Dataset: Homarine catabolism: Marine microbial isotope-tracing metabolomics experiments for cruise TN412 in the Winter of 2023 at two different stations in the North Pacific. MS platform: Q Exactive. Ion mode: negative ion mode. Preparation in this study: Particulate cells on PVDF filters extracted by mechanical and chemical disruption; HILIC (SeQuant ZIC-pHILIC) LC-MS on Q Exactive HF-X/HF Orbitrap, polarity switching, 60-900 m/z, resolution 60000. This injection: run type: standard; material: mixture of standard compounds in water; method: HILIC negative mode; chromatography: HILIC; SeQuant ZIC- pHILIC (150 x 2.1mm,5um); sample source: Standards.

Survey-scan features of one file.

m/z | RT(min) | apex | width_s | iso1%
312.012 | 3.47 | 5.3e4 | 17 | -
72.008 | 3.47 | 4.7e4 | 23 | -
211.058 | 3.48 | 1.3e5 | 23 | -
61.998 | 3.50 | 1.1e5 | 327 | -
122.054 | 3.50 | 3.9e4 | 10 | -
272.019 | 3.52 | 5.1e4 | 25 | -
61.027 | 3.52 | 5.0e4 | 6 | -
144.975 | 3.52 | 4.3e4 | 23 | -
132.030 | 3.52 | 4.2e4 | 15 | -
149.059 | 3.53 | 1.4e5 | 16 | -
133.039 | 3.53 | 1.2e5 | 15 | -
294.904 | 3.53 | 1.1e5 | 82 | -
400.868 | 3.53 | 6.8e4 | 57 | -
230.105 | 3.53 | 4.9e4 | 22 | -
148.112 | 3.53 | 4.2e4 | 12 | -
96.056 | 3.55 | 2.9e5 | 14 | -
177.078 | 3.55 | 2.1e5 | 15 | -
162.067 | 3.55 | 2.1e5 | 21 | -
144.056 | 3.55 | 1.9e5 | 15 | -
89.013 | 3.55 | 1.7e5 | 6 | -
117.045 | 3.55 | 8.9e4 | 14 | -
176.082 | 3.55 | 6.5e4 | 20 | -
228.089 | 3.55 | 6.0e4 | 19 | -
243.100 | 3.55 | 5.6e4 | 8 | -
189.089 | 3.55 | 4.8e4 | 12 | -
212.018 | 3.55 | 4.7e4 | 33 | -
96.044 | 3.55 | 4.2e4 | 16 | -
226.985 | 3.55 | 4.0e4 | 13 | -
138.066 | 3.56 | 2.1e5 | 25 | -
149.046 | 3.56 | 1.8e5 | 17 | -
198.078 | 3.56 | 1.5e5 | 14 | -
161.082 | 3.56 | 1.4e5 | 21 | -
160.062 | 3.56 | 1.0e5 | 11 | -
184.062 | 3.56 | 9.3e4 | 18 | -
216.089 | 3.56 | 9.1e4 | 15 | -
210.078 | 3.56 | 9.1e4 | 9 | -
237.089 | 3.56 | 6.5e4 | 13 | -
146.046 | 3.56 | 5.5e4 | 26 | -
218.105 | 3.56 | 5.4e4 | 9 | -
93.045 | 3.56 | 5.1e4 | 22 | -
114.935 | 3.56 | 4.7e4 | 6 | -
193.073 | 3.56 | 4.5e4 | 13 | -
227.105 | 3.56 | 4.5e4 | 7 | -
229.084 | 3.56 | 4.1e4 | 12 | -
241.085 | 3.56 | 4.1e4 | 7 | -
119.035 | 3.58 | 6.4e4 | 11 | -
146.054 | 3.58 | 4.2e4 | 21 | -
85.040 | 3.58 | 4.2e4 | 13 | -
76.987 | 3.59 | 1.2e5 | 12 | -
211.073 | 3.59 | 5.3e4 | 12 | -
121.059 | 3.59 | 4.4e4 | 18 | -
115.050 | 3.59 | 4.2e4 | 16 | -
178.062 | 3.59 | 4.2e4 | 12 | -
139.061 | 3.61 | 3.9e4 | 8 | -
114.935 | 3.62 | 5.9e4 | 4 | -
117.020 | 3.62 | 5.8e4 | 23 | -
143.035 | 3.62 | 5.1e4 | 14 | -
202.073 | 3.64 | 1.2e5 | 14 | -
191.093 | 3.64 | 1.0e5 | 17 | -
137.071 | 3.64 | 5.7e4 | 12 | -
199.073 | 3.64 | 5.6e4 | 13 | -
139.050 | 3.64 | 4.7e4 | 23 | -
164.065 | 3.64 | 4.3e4 | 10 | -
179.997 | 3.67 | 4.8e4 | 26 | -
238.128 | 3.67 | 4.7e4 | 5 | -
149.082 | 3.67 | 4.1e4 | 28 | -
95.975 | 3.67 | 4.0e4 | 13 | -
61.036 | 3.68 | 7.2e4 | 32 | -
114.935 | 3.68 | 6.4e4 | 5 | -
150.030 | 3.68 | 5.1e4 | 15 | -
176.057 | 3.68 | 4.5e4 | 15 | -
191.057 | 3.70 | 4.7e4 | 11 | -
199.170 | 3.70 | 4.2e4 | 26 | -
184.007 | 3.70 | 4.0e4 | 28 | -
96.959 | 3.74 | 4.1e4 | 7 | -
146.965 | 3.76 | 1.0e5 | 33 | -
211.912 | 3.77 | 5.2e4 | 21 | -
114.935 | 3.77 | 4.1e4 | 8 | -
61.001 | 3.82 | 3.1e5 | 11 | -
146.024 | 3.82 | 4.4e4 | 17 | -
151.039 | 3.82 | 3.9e4 | 17 | -
107.049 | 3.85 | 4.4e4 | 47 | -
228.932 | 3.89 | 2.1e5 | 93 | -
179.057 | 3.89 | 4.3e4 | 19 | -
176.057 | 3.89 | 4.0e4 | 8 | -
123.011 | 3.91 | 1.6e5 | 9 | -
136.990 | 3.91 | 8.2e4 | 9 | -
144.975 | 3.91 | 5.5e4 | 26 | -
283.630 | 3.92 | 4.0e4 | 39 | -
114.935 | 3.96 | 4.5e4 | 23 | -
76.987 | 3.97 | 2.0e5 | 7 | -
164.046 | 3.97 | 6.5e4 | 22 | -
72.008 | 3.97 | 6.4e4 | 27 | -
187.073 | 3.97 | 4.9e4 | 13 | -
121.059 | 3.97 | 4.7e4 | 6 | -
110.024 | 3.97 | 4.2e4 | 10 | -
76.003 | 3.99 | 4.4e4 | 6 | -
147.030 | 3.99 | 4.0e4 | 12 | -
272.019 | 3.99 | 3.9e4 | 12 | -
147.055 | 4.00 | 4.1e4 | 20 | -
116.927 | 4.03 | 2.6e5 | 10 | -
98.035 | 4.03 | 1.2e5 | 13 | -
117.020 | 4.03 | 8.1e4 | 10 | -
166.062 | 4.03 | 6.9e4 | 8 | -
129.091 | 4.03 | 6.6e4 | 66 | -
241.084 | 4.03 | 6.1e4 | 15 | -
123.019 | 4.03 | 5.7e4 | 46 | -
137.071 | 4.03 | 5.4e4 | 22 | -
151.050 | 4.03 | 4.7e4 | 24 | -
377.983 | 4.03 | 4.6e4 | 48 | -
61.017 | 4.05 | 3.2e5 | 13 | -
238.128 | 4.05 | 3.9e4 | 19 | -
210.078 | 4.06 | 9.7e4 | 36 | -
223.073 | 4.06 | 4.7e4 | 11 | -
191.057 | 4.06 | 4.5e4 | 17 | -
229.084 | 4.06 | 4.2e4 | 9 | -
61.003 | 4.08 | 6.5e4 | 17 | -
61.004 | 4.08 | 4.2e4 | 6 | -
119.060 | 4.09 | 1.5e5 | 45 | -
225.089 | 4.09 | 1.4e5 | 10 | -
115.029 | 4.09 | 9.7e4 | 8 | -
119.024 | 4.09 | 9.3e4 | 16 | -
158.046 | 4.09 | 8.9e4 | 8 | -
228.089 | 4.09 | 7.8e4 | 14 | -
142.040 | 4.09 | 7.5e4 | 16 | -
147.030 | 4.09 | 7.1e4 | 6 | -
169.051 | 4.09 | 6.8e4 | 6 | -
218.105 | 4.09 | 5.3e4 | 29 | -
143.035 | 4.09 | 5.2e4 | 9 | -
146.024 | 4.09 | 4.3e4 | 8 | -
171.067 | 4.11 | 3.5e5 | 25 | -
96.056 | 4.11 | 2.5e5 | 17 | -
90.009 | 4.11 | 2.5e5 | 21 | -
144.056 | 4.11 | 2.1e5 | 18 | -
172.062 | 4.11 | 2.0e5 | 21 | -
161.082 | 4.11 | 1.6e5 | 8 | -
198.078 | 4.11 | 1.5e5 | 18 | -
162.078 | 4.11 | 1.5e5 | 22 | -
202.073 | 4.11 | 1.3e5 | 18 | -
187.062 | 4.11 | 1.1e5 | 11 | -
188.094 | 4.11 | 8.2e4 | 11 | -
196.062 | 4.11 | 7.7e4 | 17 | -
134.059 | 4.11 | 7.7e4 | 45 | -
203.093 | 4.11 | 7.3e4 | 19 | -
243.100 | 4.11 | 6.9e4 | 18 | -
201.088 | 4.11 | 6.3e4 | 19 | -
93.045 | 4.11 | 6.0e4 | 17 | -
96.044 | 4.11 | 4.7e4 | 22 | -
71.013 | 4.11 | 4.1e4 | 16 | -
255.100 | 4.11 | 4.1e4 | 19 | -
95.024 | 4.12 | 3.6e5 | 7 | -
124.051 | 4.12 | 3.5e5 | 20 | -
97.040 | 4.12 | 2.7e5 | 5 | -
108.056 | 4.12 | 2.6e5 | 6 | -
162.066 | 4.12 | 2.4e5 | 35 | -
134.071 | 4.12 | 2.0e5 | 13 | -
116.024 | 4.12 | 2.0e5 | 14 | -
76.987 | 4.12 | 2.0e5 | 5 | -
121.040 | 4.12 | 1.9e5 | 18 | -
69.008 | 4.12 | 1.5e5 | 12 | -
104.024 | 4.12 | 1.5e5 | 4 | -
160.062 | 4.12 | 1.3e5 | 5 | -
135.055 | 4.12 | 1.3e5 | 17 | -
123.067 | 4.12 | 1.2e5 | 6 | -
151.062 | 4.12 | 1.1e5 | 13 | -
165.077 | 4.12 | 1.1e5 | 18 | -
79.029 | 4.12 | 9.7e4 | 5 | -
94.029 | 4.12 | 9.3e4 | 29 | -
213.089 | 4.12 | 8.8e4 | 9 | -
96.008 | 4.12 | 7.5e4 | 15 | -
199.073 | 4.12 | 7.1e4 | 12 | -
150.030 | 4.12 | 6.2e4 | 47 | -
139.050 | 4.12 | 6.0e4 | 40 | -
176.057 | 4.12 | 5.8e4 | 10 | -
172.994 | 4.12 | 5.4e4 | 8 | -
211.073 | 4.12 | 5.2e4 | 18 | -
178.062 | 4.12 | 5.2e4 | 19 | -
159.030 | 4.12 | 4.8e4 | 25 | -
180.077 | 4.12 | 4.6e4 | 17 | -
155.036 | 4.12 | 4.6e4 | 11 | -
189.089 | 4.12 | 4.5e4 | 10 | -
165.041 | 4.12 | 4.4e4 | 14 | -
200.057 | 4.12 | 4.3e4 | 17 | -
123.011 | 4.14 | 1.6e5 | 39 | -
151.012 | 4.14 | 6.6e4 | 16 | -
227.202 | 4.16 | 5.0e4 | 12 | -
79.956 | 4.16 | 4.1e4 | 13 | -
272.019 | 4.17 | 5.8e4 | 7 | -
133.001 | 4.17 | 4.0e4 | 11 | -
116.927 | 4.22 | 3.1e5 | 80 | -
61.017 | 4.22 | 3.0e5 | 7 | -
65.997 | 4.25 | 3.1e5 | 4 | -
107.024 | 4.25 | 3.0e5 | 4 | -
61.001 | 4.25 | 3.0e5 | 5 | -
177.078 | 4.25 | 3.0e5 | 4 | -
138.066 | 4.25 | 2.8e5 | 6 | -
175.062 | 4.25 | 2.7e5 | 6 | -
108.019 | 4.25 | 2.3e5 | 4 | -
67.029 | 4.25 | 2.3e5 | 5 | -
93.008 | 4.25 | 1.4e5 | 6 | -
94.040 | 4.25 | 1.2e5 | 5 | -
137.035 | 4.25 | 1.1e5 | 5 | -
202.073 | 4.25 | 1.1e5 | 6 | -
135.030 | 4.25 | 1.1e5 | 6 | -
190.073 | 4.25 | 1.1e5 | 13 | -
165.077 | 4.25 | 1.1e5 | 5 | -
84.019 | 4.25 | 1.0e5 | 17 | -
110.043 | 4.25 | 9.7e4 | 6 | -
117.019 | 4.25 | 9.0e4 | 22 | -
191.093 | 4.25 | 8.8e4 | 5 | -
199.073 | 4.25 | 8.1e4 | 15 | -
176.082 | 4.25 | 6.6e4 | 6 | -
112.050 | 4.25 | 6.4e4 | 11 | -
94.003 | 4.25 | 5.8e4 | 16 | -
143.035 | 4.25 | 5.3e4 | 8 | -
85.040 | 4.25 | 5.1e4 | 28 | -
134.054 | 4.25 | 4.5e4 | 20 | -
224.094 | 4.25 | 4.3e4 | 18 | -
193.073 | 4.25 | 4.1e4 | 25 | -
152.082 | 4.25 | 4.0e4 | 5 | -
61.036 | 4.31 | 6.1e4 | 47 | -
61.004 | 4.31 | 5.7e4 | 10 | -
110.024 | 4.31 | 4.4e4 | 12 | -
110.975 | 4.32 | 5.5e4 | 8 | -
212.236 | 4.32 | 5.4e4 | 29 | -
311.169 | 4.34 | 6.4e4 | 32 | -
334.897 | 4.35 | 8.7e4 | 85 | -
147.067 | 4.37 | 3.5e5 | 6 | -
186.078 | 4.37 | 2.7e5 | 6 | -
149.046 | 4.37 | 1.9e5 | 32 | -
200.094 | 4.37 | 1.3e5 | 6 | -
188.057 | 4.37 | 8.1e4 | 48 | -
204.089 | 4.37 | 7.9e4 | 6 | -
146.054 | 4.37 | 7.0e4 | 37 | -
127.050 | 4.37 | 6.9e4 | 7 | -
228.089 | 4.37 | 6.8e4 | 13 | -
138.030 | 4.37 | 6.4e4 | 33 | -
121.059 | 4.37 | 5.4e4 | 22 | -
226.979 | 4.37 | 3.9e4 | 12 | -
124.051 | 4.39 | 3.4e5 | 6 | -
89.013 | 4.39 | 1.8e5 | 6 | -
189.078 | 4.39 | 1.7e5 | 6 | -
210.059 | 4.39 | 1.6e5 | 26 | -
135.055 | 4.39 | 1.4e5 | 12 | -
174.078 | 4.39 | 1.3e5 | 6 | -
161.046 | 4.39 | 1.1e5 | 15 | -
164.082 | 4.39 | 9.3e4 | 7 | -
93.045 | 4.39 | 8.8e4 | 25 | -
137.046 | 4.39 | 7.0e4 | 21 | -
96.019 | 4.39 | 6.1e4 | 12 | -
473.283 | 4.39 | 5.8e4 | 72 | -
149.082 | 4.39 | 5.8e4 | 12 | -
196.062 | 4.39 | 5.6e4 | 12 | -
155.035 | 4.39 | 5.5e4 | 17 | -
146.046 | 4.39 | 4.9e4 | 14 | -
255.100 | 4.39 | 4.4e4 | 12 | -
112.984 | 4.39 | 4.4e4 | 23 | -
61.001 | 4.40 | 3.1e5 | 3 | -
141.001 | 4.40 | 9.0e4 | 8 | -
170.996 | 4.40 | 7.2e4 | 31 | -
114.935 | 4.40 | 4.5e4 | 8 | -
337.906 | 4.40 | 4.3e4 | 6 | -
212.017 | 4.42 | 4.8e4 | 92 | -
157.011 | 4.43 | 5.2e4 | 8 | -
82.953 | 4.45 | 1.4e5 | 8 | -
187.073 | 4.45 | 5.9e4 | 36 | -
312.012 | 4.46 | 7.8e4 | 17 | -
109.051 | 4.48 | 7.0e4 | 27 | -
115.039 | 4.48 | 5.7e4 | 25 | -
230.105 | 4.48 | 5.4e4 | 14 | -
84.950 | 4.48 | 5.4e4 | 12 | -
147.055 | 4.48 | 4.4e4 | 10 | -
238.128 | 4.49 | 3.9e4 | 11 | -
147.030 | 4.51 | 5.4e4 | 13 | -
71.013 | 4.51 | 4.2e4 | 23 | -
61.002 | 4.52 | 2.3e5 | 4 | -
114.935 | 4.52 | 5.4e4 | 6 | -
117.928 | 4.52 | 4.9e4 | 9 | -
79.956 | 4.52 | 4.4e4 | 8 | -
99.055 | 4.52 | 4.0e4 | 6 | -
112.039 | 4.54 | 5.2e4 | 44 | -
125.071 | 4.54 | 4.2e4 | 15 | -
61.006 | 4.54 | 4.1e4 | 11 | -
110.035 | 4.55 | 3.0e5 | 15 | -
243.100 | 4.55 | 6.2e4 | 21 | -
171.138 | 4.55 | 5.2e4 | 37 | -
85.040 | 4.57 | 5.6e4 | 24 | -
139.061 | 4.57 | 3.9e4 | 6 | -
212.132 | 4.58 | 4.8e4 | 60 | -
138.019 | 4.60 | 6.8e4 | 24 | -
112.998 | 4.60 | 4.6e4 | 15 | -
63.999 | 4.63 | 8.6e4 | 215 | -
149.082 | 4.63 | 5.2e4 | 18 | -
87.008 | 4.63 | 4.7e4 | 69 | -
151.039 | 4.65 | 4.3e4 | 12 | -
293.176 | 4.66 | 6.1e4 | 69 | -
123.008 | 4.66 | 3.9e4 | 16 | -
152.011 | 4.68 | 3.6e5 | 15 | -
198.078 | 4.68 | 1.7e5 | 10 | -
61.027 | 4.68 | 8.6e4 | 48 | -
211.912 | 4.68 | 7.0e4 | 20 | -
137.046 | 4.68 | 6.2e4 | 11 | -
143.035 | 4.68 | 4.2e4 | 11 | -
213.074 | 4.69 | 1.8e5 | 16 | -
115.029 | 4.69 | 7.1e4 | 9 | -
184.007 | 4.69 | 5.3e4 | 37 | -
95.013 | 4.71 | 5.2e4 | 15 | -
237.997 | 4.71 | 4.5e4 | 10 | -
212.876 | 4.71 | 3.9e4 | 7 | -
109.024 | 4.72 | 1.2e5 | 13 | -
152.038 | 4.72 | 8.6e4 | 22 | -
175.001 | 4.72 | 5.2e4 | 12 | -
155.023 | 4.74 | 1.2e5 | 14 | -
272.019 | 4.77 | 4.3e4 | 16 | -
61.037 | 4.77 | 4.2e4 | 8 | -
239.106 | 4.77 | 4.0e4 | 7 | -
256.236 | 4.78 | 1.3e5 | 177 | -
98.035 | 4.78 | 9.0e4 | 22 | -
146.054 | 4.78 | 5.3e4 | 5 | -
137.046 | 4.78 | 4.3e4 | 9 | -
174.067 | 4.81 | 6.7e4 | 5 | -
142.040 | 4.81 | 5.1e4 | 6 | -
119.035 | 4.81 | 4.5e4 | 6 | -
243.100 | 4.81 | 4.4e4 | 12 | -
121.059 | 4.81 | 3.9e4 | 11 | -
229.085 | 4.81 | 3.9e4 | 7 | -
169.051 | 4.83 | 6.6e4 | 6 | -
147.030 | 4.83 | 4.1e4 | 6 | -
61.004 | 4.84 | 4.8e4 | 11 | -
328.064 | 4.88 | 6.9e4 | 39 | -
140.046 | 4.88 | 5.0e4 | 25 | -
112.984 | 4.88 | 4.7e4 | 9 | -
226.977 | 4.88 | 4.6e4 | 25 | -
114.935 | 4.89 | 5.1e4 | 8 | -
124.051 | 4.92 | 3.5e5 | 4 | -
90.009 | 4.92 | 2.7e5 | 4 | -
189.078 | 4.92 | 2.0e5 | 4 | -
302.066 | 4.92 | 4.1e4 | 5 | -
533.187 | 4.94 | 8.5e4 | 32 | -
254.953 | 4.94 | 5.7e4 | 23 | -
212.236 | 4.94 | 5.4e4 | 8 | -
157.011 | 4.94 | 4.5e4 | 10 | -
311.169 | 4.94 | 3.9e4 | 9 | -
337.906 | 4.95 | 5.4e4 | 7 | -
129.091 | 4.97 | 4.8e4 | 16 | -
193.974 | 4.98 | 7.4e4 | 6 | -
346.947 | 4.98 | 4.8e4 | 10 | -
283.630 | 4.98 | 4.3e4 | 11 | -
238.127 | 5.00 | 5.0e4 | 24 | -
473.283 | 5.03 | 5.1e4 | 77 | -
109.995 | 5.04 | 1.6e5 | 13 | -
135.043 | 5.04 | 1.2e5 | 27 | -
81.952 | 5.04 | 9.0e4 | 13 | -
372.968 | 5.04 | 6.7e4 | 9 | -
150.030 | 5.04 | 4.7e4 | 8 | -
135.050 | 5.06 | 3.0e5 | 30 | -
240.982 | 5.06 | 2.0e5 | 13 | -
148.988 | 5.06 | 8.5e4 | 20 | -
320.084 | 5.06 | 5.6e4 | 6 | -
186.078 | 5.10 | 2.5e5 | 6 | -
177.078 | 5.10 | 2.0e5 | 6 | -
161.082 | 5.10 | 1.7e5 | 5 | -
123.067 | 5.10 | 1.3e5 | 5 | -
117.091 | 5.10 | 9.6e4 | 76 | -
146.035 | 5.10 | 9.3e4 | 8 | -
398.075 | 5.10 | 7.7e4 | 11 | -
228.089 | 5.10 | 6.0e4 | 9 | -
188.057 | 5.10 | 6.0e4 | 9 | -
211.073 | 5.10 | 5.8e4 | 21 | -
239.105 | 5.10 | 5.5e4 | 16 | -
201.089 | 5.10 | 5.4e4 | 9 | -
146.046 | 5.10 | 4.6e4 | 7 | -
212.876 | 5.10 | 4.0e4 | 14 | -
121.040 | 5.12 | 1.5e5 | 6 | -
67.029 | 5.12 | 1.3e5 | 10 | -
201.078 | 5.12 | 8.2e4 | 6 | -
94.040 | 5.12 | 5.2e4 | 7 | -
119.048 | 5.12 | 5.2e4 | 7 | -
143.035 | 5.12 | 4.6e4 | 10 | -
93.018 | 5.12 | 4.2e4 | 10 | -
179.996 | 5.12 | 4.2e4 | 17 | -
191.057 | 5.12 | 4.0e4 | 12 | -
199.073 | 5.13 | 5.1e4 | 4 | -
377.097 | 5.13 | 4.5e4 | 13 | -
214.080 | 5.15 | 1.9e5 | 93 | -
61.036 | 5.15 | 6.2e4 | 10 | -
124.059 | 5.15 | 5.2e4 | 7 | -
283.630 | 5.15 | 4.1e4 | 13 | -
184.007 | 5.16 | 6.7e4 | 26 | -
171.138 | 5.16 | 4.9e4 | 41 | -
148.112 | 5.16 | 4.6e4 | 87 | -
165.040 | 5.16 | 4.2e4 | 9 | -
266.089 | 5.18 | 2.0e5 | 29 | -
329.085 | 5.18 | 9.8e4 | 13 | -
61.027 | 5.18 | 7.3e4 | 16 | -
61.017 | 5.19 | 2.7e5 | 6 | -
211.912 | 5.19 | 6.7e4 | 12 | -
302.066 | 5.19 | 6.1e4 | 7 | -
213.074 | 5.21 | 2.0e5 | 6 | -
76.987 | 5.22 | 1.4e5 | 14 | -
